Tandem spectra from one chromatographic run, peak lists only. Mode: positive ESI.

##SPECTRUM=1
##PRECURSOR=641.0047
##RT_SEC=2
m/z,Intensity
175.0360,0.20
582.0084,0.26
602.0208,1.00
END

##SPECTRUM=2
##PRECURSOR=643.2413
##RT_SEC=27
m/z,Intensity
330.1157,0.03
423.1480,0.03
424.1504,0.03
463.1844,0.03
602.0192,0.03
625.2463,0.03
643.2409,1.00
END

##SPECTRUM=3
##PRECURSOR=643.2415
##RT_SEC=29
m/z,Intensity
330.1090,0.05
392.0710,0.02
423.1462,0.06
424.1566,0.02
463.1806,0.03
583.2248,0.03
643.2412,1.00
END

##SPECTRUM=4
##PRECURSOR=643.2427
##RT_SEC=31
m/z,Intensity
220.0613,0.02
300.0951,0.01
321.0998,0.02
330.1078,0.06
423.1479,0.03
583.2127,0.02
602.0225,0.03
622.0189,0.01
625.2155,0.01
643.2428,1.00
END

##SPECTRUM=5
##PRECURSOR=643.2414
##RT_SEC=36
m/z,Intensity
240.0756,0.03
321.0985,0.03
330.1096,0.09
414.0238,0.02
423.1545,0.02
463.1827,0.03
481.1902,0.04
602.0204,0.05
643.2410,1.00
END

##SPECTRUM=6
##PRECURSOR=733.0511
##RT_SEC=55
m/z,Intensity
131.0018,0.44
149.0102,0.11
377.0170,0.24
602.0175,0.15
622.0273,0.62
623.0266,0.22
644.0091,1.00
645.0142,0.06
END

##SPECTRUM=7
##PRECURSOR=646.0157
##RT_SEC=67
m/z,Intensity
622.0306,0.04
643.2399,0.11
644.0117,1.00
END

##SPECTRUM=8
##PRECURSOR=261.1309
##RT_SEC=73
m/z,Intensity
98.9735,0.03
112.9930,0.06
131.0029,0.28
140.9181,0.03
149.0113,0.10
158.9271,0.03
166.9785,0.03
223.0498,0.03
259.1148,0.02
261.1312,1.00
END

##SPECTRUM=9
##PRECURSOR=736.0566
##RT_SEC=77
m/z,Intensity
112.9919,0.12
115.0389,0.06
131.0011,0.21
149.0130,0.11
377.0174,0.27
622.0286,0.34
623.0461,0.06
644.0120,1.00
645.0154,0.10
646.0119,0.08
END

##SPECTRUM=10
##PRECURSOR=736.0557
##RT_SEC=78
m/z,Intensity
98.9763,0.06
115.0371,0.26
131.0018,0.17
149.0126,0.05
377.0162,0.11
602.0245,0.14
622.0298,0.46
644.0094,1.00
645.0164,0.10
END

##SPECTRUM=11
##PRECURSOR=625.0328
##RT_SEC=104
m/z,Intensity
393.9715,0.02
455.9896,0.02
475.9940,0.02
477.9905,0.04
540.0055,0.11
558.0163,0.04
622.0286,1.00
623.0319,0.17
END

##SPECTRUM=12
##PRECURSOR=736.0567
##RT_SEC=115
m/z,Intensity
115.0373,0.08
131.0034,0.15
149.0132,0.07
377.0153,0.14
602.0270,0.05
622.0282,0.24
623.0237,0.09
644.0115,1.00
645.0119,0.17
679.9972,0.04
END

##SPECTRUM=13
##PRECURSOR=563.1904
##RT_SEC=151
m/z,Intensity
120.0818,0.15
205.0170,0.20
211.0358,0.24
293.0900,1.00
294.0918,0.29
333.1164,0.20
399.0883,0.14
475.1191,0.18
480.2534,0.14
561.2697,0.19
END

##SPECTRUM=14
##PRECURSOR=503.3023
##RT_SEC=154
m/z,Intensity
137.0593,0.17
177.0543,0.12
235.1450,0.20
236.1277,1.00
237.1282,0.12
250.1423,0.15
307.2062,0.15
324.2274,0.26
328.9965,0.09
485.2635,0.23
END

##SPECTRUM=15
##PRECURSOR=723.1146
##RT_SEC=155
m/z,Intensity
156.0110,0.16
285.0158,0.10
316.0231,0.09
341.0261,1.00
342.0302,0.24
355.0417,0.31
356.0418,0.09
373.0525,0.91
374.0572,0.19
622.0300,0.06
END

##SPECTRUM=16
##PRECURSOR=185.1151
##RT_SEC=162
m/z,Intensity
91.0554,0.28
98.9763,0.24
138.0264,0.29
156.0392,1.00
165.0408,0.46
165.0679,0.62
178.0776,0.22
179.0751,0.42
END

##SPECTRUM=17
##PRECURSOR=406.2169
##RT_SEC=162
m/z,Intensity
151.0401,0.14
180.0998,0.16
192.0805,0.40
194.0970,1.00
237.1007,0.30
277.0963,0.10
279.1345,0.12
309.0302,0.15
327.0426,0.14
406.2212,0.22
END

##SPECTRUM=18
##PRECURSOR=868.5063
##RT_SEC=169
m/z,Intensity
383.1452,0.01
866.4987,0.01
868.5056,1.00
END

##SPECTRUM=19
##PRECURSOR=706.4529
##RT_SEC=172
m/z,Intensity
151.0387,0.01
236.0698,0.01
253.0986,0.01
275.0820,0.01
311.0778,0.02
333.0633,0.13
334.0647,0.02
430.3277,0.01
457.1847,0.02
706.4528,1.00
END

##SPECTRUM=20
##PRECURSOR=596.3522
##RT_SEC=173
m/z,Intensity
343.1659,0.36
344.1727,0.74
345.1800,0.81
346.1835,0.17
468.2487,0.13
469.2562,0.11
470.2645,1.00
471.2679,0.30
593.3311,0.17
596.3516,0.23
END

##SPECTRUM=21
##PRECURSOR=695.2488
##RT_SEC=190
m/z,Intensity
137.0601,0.17
151.0390,1.00
152.0432,0.11
163.0381,0.04
211.0580,0.04
259.0964,0.08
307.0953,0.04
309.1103,0.06
321.1145,0.06
471.1427,0.05
END

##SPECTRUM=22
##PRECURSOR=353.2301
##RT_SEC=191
m/z,Intensity
145.0651,0.19
151.0394,1.00
177.0912,0.14
190.0648,0.19
205.0873,0.43
233.0807,0.14
281.0789,0.11
296.1051,0.30
311.1256,0.11
353.2306,0.31
END

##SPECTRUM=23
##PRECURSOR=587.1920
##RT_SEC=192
m/z,Intensity
137.0595,0.35
151.0392,1.00
152.0427,0.10
175.0386,0.16
231.0646,0.20
297.1124,0.14
321.1112,0.09
339.0860,0.13
464.2170,0.12
558.0160,0.09
END

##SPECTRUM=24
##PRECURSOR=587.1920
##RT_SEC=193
m/z,Intensity
137.0606,0.17
151.0393,1.00
152.0425,0.08
231.0654,0.14
283.0992,0.07
311.0916,0.11
321.1124,0.10
339.0869,0.10
464.2153,0.08
558.0165,0.08
END

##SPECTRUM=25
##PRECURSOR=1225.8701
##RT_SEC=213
m/z,Intensity
355.2640,0.66
356.2677,0.16
373.2744,1.00
374.2779,0.25
375.2807,0.04
391.2839,0.07
799.5716,0.07
800.5746,0.03
817.5829,0.18
818.5848,0.11
END

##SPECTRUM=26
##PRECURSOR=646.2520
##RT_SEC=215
m/z,Intensity
137.0599,0.18
187.0752,0.16
201.0912,0.17
297.1123,1.00
298.1160,0.19
299.1258,0.08
321.1120,0.13
333.1120,0.12
335.1280,0.20
347.1278,0.07
END

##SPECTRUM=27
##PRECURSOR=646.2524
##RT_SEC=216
m/z,Intensity
137.0596,0.18
175.0752,0.07
187.0752,0.16
201.0909,0.16
297.1127,1.00
298.1164,0.20
321.1127,0.14
333.1130,0.11
335.1276,0.20
521.1961,0.07
END

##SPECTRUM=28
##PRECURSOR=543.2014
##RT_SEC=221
m/z,Intensity
137.0594,0.19
151.0387,1.00
175.0757,0.14
191.0706,0.23
192.0732,0.17
279.0016,0.25
318.1233,0.19
334.1151,0.14
417.1356,0.16
541.1783,0.16
END

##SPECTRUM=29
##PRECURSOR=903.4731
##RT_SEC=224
m/z,Intensity
151.0372,0.02
152.0419,0.01
259.0953,0.02
297.1111,0.01
339.1186,0.01
464.1477,0.02
541.1744,0.03
545.2063,0.01
901.4561,0.01
903.4700,1.00
END

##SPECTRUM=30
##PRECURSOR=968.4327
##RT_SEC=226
m/z,Intensity
151.0377,0.06
396.1802,0.21
465.2368,0.08
613.2858,0.07
816.3868,0.05
820.3775,0.09
822.3965,1.00
823.3992,0.67
824.4010,0.16
968.4308,0.18
END

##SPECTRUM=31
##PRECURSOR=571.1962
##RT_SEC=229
m/z,Intensity
137.0594,0.67
151.0391,1.00
152.0422,0.11
175.0391,0.16
199.0750,0.15
362.1145,0.18
389.1363,0.12
401.1379,0.11
525.1898,0.19
571.1947,0.14
END

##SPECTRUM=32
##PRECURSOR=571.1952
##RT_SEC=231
m/z,Intensity
137.0596,0.88
151.0393,1.00
175.0403,0.26
199.0756,0.27
259.0994,0.12
362.1141,0.23
373.1429,0.13
401.1385,0.17
525.1926,0.30
526.1975,0.13
END

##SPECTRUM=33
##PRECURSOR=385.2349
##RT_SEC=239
m/z,Intensity
115.0872,0.02
175.0162,0.14
231.0769,0.02
268.2640,1.00
269.2676,0.10
275.0679,0.02
331.1300,0.10
385.2360,0.06
END

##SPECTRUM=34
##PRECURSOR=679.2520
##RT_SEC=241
m/z,Intensity
137.0593,0.35
151.0389,1.00
153.0540,0.13
259.0964,0.14
293.0767,0.14
297.1108,0.16
325.1092,0.22
339.1233,0.22
364.1285,0.16
527.2054,0.16
END

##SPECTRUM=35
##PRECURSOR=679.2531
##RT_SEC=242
m/z,Intensity
137.0594,0.41
151.0390,1.00
293.0799,0.24
319.0977,0.19
325.1076,0.48
339.1245,0.16
351.1224,0.18
437.1936,0.45
526.1990,0.17
677.2385,0.25
END

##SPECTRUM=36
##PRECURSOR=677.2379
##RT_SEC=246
m/z,Intensity
137.0598,0.46
151.0389,1.00
293.0814,0.42
297.1129,0.28
325.1068,0.53
337.1432,0.51
364.1308,0.63
526.1986,0.37
527.2062,0.33
677.2374,0.24
END

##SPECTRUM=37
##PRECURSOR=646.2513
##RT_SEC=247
m/z,Intensity
137.0601,0.31
175.0756,0.17
187.0752,0.31
201.0905,0.32
297.1126,1.00
298.1144,0.18
321.1131,0.27
333.1129,0.24
335.1284,0.38
347.1273,0.16
END

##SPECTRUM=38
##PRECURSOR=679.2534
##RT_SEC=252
m/z,Intensity
137.0594,0.67
151.0386,0.97
297.1121,0.30
325.1069,0.25
339.1215,0.23
363.1217,0.30
364.1305,1.00
365.1360,0.33
526.1978,0.31
527.2050,0.43
END

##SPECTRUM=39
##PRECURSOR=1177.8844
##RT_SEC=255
m/z,Intensity
339.2686,0.06
357.2791,1.00
358.2824,0.26
359.2857,0.04
375.2895,0.20
376.2927,0.05
767.5813,0.03
785.5920,0.17
786.5953,0.10
787.5983,0.03
END

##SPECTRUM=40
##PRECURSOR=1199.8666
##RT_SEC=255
m/z,Intensity
415.2822,1.00
416.2856,0.26
417.2890,0.04
433.2925,0.06
807.5737,0.18
808.5769,0.10
809.5794,0.03
END

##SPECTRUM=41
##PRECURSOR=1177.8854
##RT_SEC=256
m/z,Intensity
339.2687,0.07
357.2792,1.00
358.2825,0.27
359.2856,0.04
375.2893,0.18
376.2928,0.05
767.5811,0.03
785.5917,0.13
786.5951,0.07
END

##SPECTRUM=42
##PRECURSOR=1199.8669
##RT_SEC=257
m/z,Intensity
413.2669,0.04
415.2822,1.00
416.2856,0.26
417.2892,0.04
433.2932,0.06
807.5736,0.16
808.5772,0.09
809.5802,0.02
END

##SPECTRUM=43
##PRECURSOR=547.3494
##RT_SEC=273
m/z,Intensity
137.0618,0.04
151.0388,0.09
298.3494,0.09
395.2220,0.08
413.2335,0.07
431.2431,0.05
493.1902,0.12
511.2021,0.06
545.3472,0.33
547.3494,1.00
END

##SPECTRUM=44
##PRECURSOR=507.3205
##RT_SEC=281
m/z,Intensity
126.0915,0.03
159.0810,0.04
219.1746,0.03
328.1938,0.07
383.2457,0.84
384.2525,1.00
385.2563,0.18
493.1960,0.04
505.3727,0.04
507.3234,0.17
END

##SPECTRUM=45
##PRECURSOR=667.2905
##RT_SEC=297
m/z,Intensity
135.0438,0.60
137.0609,0.67
151.0396,0.34
151.0760,1.00
159.0806,0.82
203.1056,0.52
205.1227,0.32
311.2949,0.74
326.1172,0.66
339.1216,0.53
END

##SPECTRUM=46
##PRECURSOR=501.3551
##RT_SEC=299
m/z,Intensity
105.0727,0.02
142.9387,0.12
149.1290,0.02
165.0923,0.02
207.1383,0.03
469.3670,0.03
470.3701,0.02
499.3000,0.03
499.3769,0.15
501.3544,1.00
END

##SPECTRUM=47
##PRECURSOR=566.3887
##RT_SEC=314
m/z,Intensity
81.0711,0.03
165.0912,1.00
166.0952,0.12
205.1232,0.04
267.2657,0.04
371.2955,0.03
427.3575,0.16
428.3619,0.05
563.3538,0.06
564.6119,0.14
END

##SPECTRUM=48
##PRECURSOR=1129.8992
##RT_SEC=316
m/z,Intensity
149.1326,0.03
163.1481,0.03
195.1387,0.03
249.1851,0.03
323.2740,0.05
341.2842,0.14
342.2875,0.03
359.2947,1.00
360.2980,0.27
361.3017,0.04
END

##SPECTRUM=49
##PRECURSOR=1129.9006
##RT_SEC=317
m/z,Intensity
149.1330,0.03
163.1478,0.04
195.1376,0.04
249.1849,0.03
323.2737,0.06
341.2850,0.13
342.2889,0.03
359.2949,1.00
360.2982,0.26
361.3028,0.04
END

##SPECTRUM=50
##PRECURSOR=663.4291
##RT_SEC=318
m/z,Intensity
151.0373,0.01
227.2002,0.01
229.1553,0.21
230.1583,0.02
311.2937,0.04
312.2982,0.02
359.2921,0.01
622.0353,0.01
661.3799,0.01
663.4277,1.00
END

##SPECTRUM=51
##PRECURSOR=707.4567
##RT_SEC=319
m/z,Intensity
151.0368,0.04
319.2256,0.05
321.2423,0.04
407.3542,0.04
413.2753,0.06
414.2624,0.04
704.8089,0.04
705.4886,0.04
707.4534,1.00
END

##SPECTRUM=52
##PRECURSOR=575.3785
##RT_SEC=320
m/z,Intensity
129.0530,0.03
145.1090,0.03
319.2279,0.03
397.2404,0.03
415.2521,0.03
495.2054,0.07
513.2151,0.04
572.0323,0.07
573.3707,0.11
575.3783,1.00
END

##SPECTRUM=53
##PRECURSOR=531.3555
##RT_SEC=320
m/z,Intensity
147.1174,0.03
156.0780,0.03
203.1057,0.05
219.1748,0.18
220.1773,0.03
495.3181,0.03
528.3302,0.03
529.2504,0.07
529.3489,0.13
531.3523,1.00
END

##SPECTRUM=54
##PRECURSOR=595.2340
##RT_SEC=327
m/z,Intensity
115.9632,0.20
213.9309,0.19
399.1831,0.30
413.2116,0.86
414.2170,0.24
415.2157,1.00
416.2213,0.30
417.2087,0.33
431.2237,0.21
433.2234,0.24
END

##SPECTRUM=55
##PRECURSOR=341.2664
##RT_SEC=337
m/z,Intensity
105.0307,0.05
123.0785,0.05
170.9951,0.05
264.0760,0.05
280.1054,0.05
307.0936,0.06
321.2087,0.07
322.2131,0.04
339.2194,0.15
341.2658,1.00
END

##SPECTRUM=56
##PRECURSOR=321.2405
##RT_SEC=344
m/z,Intensity
89.0602,0.18
321.2390,1.00
END

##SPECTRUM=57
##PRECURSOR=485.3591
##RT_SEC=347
m/z,Intensity
159.1164,0.09
179.1063,0.08
187.1505,0.06
191.1429,0.08
309.2409,0.06
321.2779,0.61
322.2815,0.19
483.3109,0.06
483.3561,0.08
485.3586,1.00
END

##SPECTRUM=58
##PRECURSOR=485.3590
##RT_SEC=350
m/z,Intensity
107.0874,0.06
119.0853,0.10
161.1335,0.09
189.1630,0.09
317.2476,0.08
321.2299,0.06
321.2764,0.65
322.2811,0.06
483.3370,0.14
485.3593,1.00
END

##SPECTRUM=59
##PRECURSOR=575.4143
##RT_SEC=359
m/z,Intensity
133.1004,0.02
149.1323,0.02
159.1150,0.02
165.0905,0.02
395.3643,0.06
413.3787,0.06
414.3870,0.02
572.4719,0.02
573.3951,0.02
575.4114,1.00
END

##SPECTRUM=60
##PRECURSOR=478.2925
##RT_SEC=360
m/z,Intensity
93.0742,0.02
95.0873,0.04
165.0884,0.03
251.0479,0.10
306.2797,1.00
307.1097,0.08
307.2840,0.30
308.2860,0.03
363.1763,0.05
475.3115,0.02
END
